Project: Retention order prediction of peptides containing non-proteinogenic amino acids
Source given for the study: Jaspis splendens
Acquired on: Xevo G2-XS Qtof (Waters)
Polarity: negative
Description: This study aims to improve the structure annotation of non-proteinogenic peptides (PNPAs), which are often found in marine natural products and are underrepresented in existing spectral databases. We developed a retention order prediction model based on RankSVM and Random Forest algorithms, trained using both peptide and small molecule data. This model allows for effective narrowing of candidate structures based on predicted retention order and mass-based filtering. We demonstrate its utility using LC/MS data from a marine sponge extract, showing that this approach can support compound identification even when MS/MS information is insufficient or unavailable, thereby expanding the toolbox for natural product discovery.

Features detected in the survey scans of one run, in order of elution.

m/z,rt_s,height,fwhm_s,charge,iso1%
475.126,152,4.8e2,1,-,-
777.160,152,4.3e2,1,-,-
344.107,152,3.1e2,1,-,-
878.143,152,2.6e2,1,-,-
763.208,152,3.7e2,1,-,-
759.293,152,2.8e2,1,-,-
627.155,152,7.4e2,1,-,-
774.168,152,5.7e2,1,-,-
791.193,152,3.5e2,1,-,-
839.152,152,2.9e2,1,-,-
463.085,153,4.9e2,1,-,-
1503.419,153,4.7e2,1,-,-
775.213,153,3.5e2,1,-,-
785.656,153,3.2e2,1,-,-
744.209,153,3.2e2,1,-,-
767.662,153,2.9e2,1,-,-
858.176,153,5.0e2,3,-,-
579.131,153,4.6e2,3,-,-
315.068,153,3.5e2,1,-,-
877.148,153,3.3e2,1,1,82
461.070,153,2.6e2,1,-,-
1518.379,153,3.6e2,1,-,-
163.006,153,3.6e2,1,-,-
840.108,153,3.1e2,1,-,-
774.221,153,3.1e2,1,-,-
479.105,153,2.7e2,1,-,-
744.192,153,3.5e2,3,-,-
839.174,153,3.1e2,1,-,-
786.155,153,2.6e2,1,-,-
1483.389,153,5.3e2,0,-,-
627.152,153,5.6e2,1,1,42
163.003,153,3.1e2,1,-,-
579.142,153,6.9e2,1,-,-
774.192,153,5.7e2,2,-,-
797.176,153,4.1e2,0,1,31
666.166,154,3.4e2,1,-,-
777.160,154,3.4e2,1,1,62
877.154,154,4.0e2,1,-,-
839.138,154,3.2e2,1,-,-
1503.416,154,2.8e2,1,-,-
789.201,154,3.4e2,1,-,-
1157.771,154,2.8e2,0,-,-
840.098,154,3.0e2,1,-,-
1499.399,154,2.7e2,1,-,-
463.095,154,5.2e2,2,-,-
475.101,154,3.1e2,1,-,-
475.122,155,3.9e2,1,-,-
1156.772,155,3.1e2,1,-,-
463.087,155,3.2e2,2,-,-
169.011,155,7.4e2,1,-,-
579.150,155,4.2e2,1,-,-
313.097,155,3.4e2,3,-,-
313.087,155,2.9e2,2,-,-
813.112,155,6.8e2,1,-,-
774.209,155,3.0e2,1,-,-
743.212,155,4.7e2,1,1,34
839.158,155,3.8e2,1,-,-
388.038,155,2.6e2,2,-,-
840.122,155,4.8e2,2,1,60
777.163,155,3.7e2,1,-,-
743.187,155,5.5e2,0,-,-
777.186,155,3.9e2,1,-,-
929.238,156,5.0e2,3,-,-
840.107,156,3.3e2,0,-,-
813.132,156,6.4e2,2,1,47
399.133,156,2.9e2,2,-,-
796.197,156,2.7e2,0,-,-
790.215,156,2.6e2,3,-,-
795.168,156,4.4e2,3,-,-
929.203,156,3.6e2,2,-,-
627.164,156,3.4e2,3,-,-
859.129,156,3.0e2,1,-,-
789.190,156,2.8e2,2,-,-
877.155,156,2.7e2,1,-,-
813.146,156,3.9e2,2,-,-
579.139,156,2.8e2,1,1,41
788.202,158,4.0e2,2,-,-
145.932,158,3.0e2,2,-,-
834.206,158,4.0e2,2,1,48
329.128,158,3.0e2,1,-,-
773.186,158,6.3e2,4,-,-
151.002,158,6.0e2,2,-,-
929.217,158,5.8e2,3,-,-
788.220,158,3.9e2,1,-,-
788.189,159,4.6e2,1,1,79
170.017,159,4.3e2,1,-,-
448.124,159,5.7e2,2,-,-
146.939,159,4.1e2,2,-,-
775.213,160,3.5e2,1,-,-
774.191,160,2.9e2,1,1,77
299.050,160,5.6e2,1,-,-
885.161,160,3.7e2,0,-,-
789.205,160,3.9e2,1,-,-
170.020,160,2.6e2,1,-,-
448.120,160,3.4e2,1,-,-
774.223,160,2.9e2,1,-,-
463.092,161,3.0e2,1,-,-
774.210,161,3.0e2,1,-,-
857.171,161,2.6e2,1,-,-
773.187,162,3.7e2,1,-,-
